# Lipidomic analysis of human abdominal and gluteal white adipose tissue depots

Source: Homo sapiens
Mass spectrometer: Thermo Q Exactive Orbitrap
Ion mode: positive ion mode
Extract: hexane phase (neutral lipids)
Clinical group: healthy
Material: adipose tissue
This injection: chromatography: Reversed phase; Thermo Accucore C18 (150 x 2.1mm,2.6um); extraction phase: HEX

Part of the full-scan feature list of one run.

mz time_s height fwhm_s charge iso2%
287.2220 143 1.1e5 27 - -
485.3470 143 5.6e4 11 - -
507.3311 143 5.3e4 11 - -
376.3247 143 4.8e4 67 - -
398.1741 143 4.3e4 40 - -
328.0817 143 3.4e4 32 - -
380.3375 145 8.4e5 16 1 -
465.3623 145 2.9e5 636 - -
376.3063 145 2.8e5 289 - -
363.3107 145 2.2e5 19 - -
486.3795 145 1.7e5 16 - -
441.3212 145 1.5e5 16 - -
482.8560 145 4.9e4 104 - -
460.2939 145 4.8e4 85 - -
329.2800 145 4.6e4 112 - -
367.8831 145 4.1e4 72 - -
305.2690 145 3.5e4 19 - -
463.0813 145 3.3e4 21 - -
442.3532 148 2.2e5 16 1 -
463.3036 148 1.0e5 13 - -
368.2199 148 4.8e4 16 - -
592.3731 148 3.7e4 51 - -
397.2953 151 5.8e5 16 1 -
336.3111 151 3.8e5 19 1 -
439.3149 151 2.5e5 367 - -
340.2487 151 2.0e5 16 - -
419.2773 151 1.6e5 16 - -
368.2799 151 9.5e4 13 - -
271.1543 151 8.9e4 13 - -
291.2319 151 3.8e4 21 - -
713.6119 151 3.1e4 67 - -
398.3270 153 4.0e5 19 1 -
375.2510 153 3.0e5 16 1 -
307.1907 153 3.0e5 11 - -
353.2690 153 1.7e5 24 - -
624.4417 153 7.6e4 101 - -
320.3161 153 5.2e4 11 - -
388.2620 156 1.2e6 11 1 -
269.1751 156 4.5e4 40 - -
637.5607 156 3.9e4 56 - -
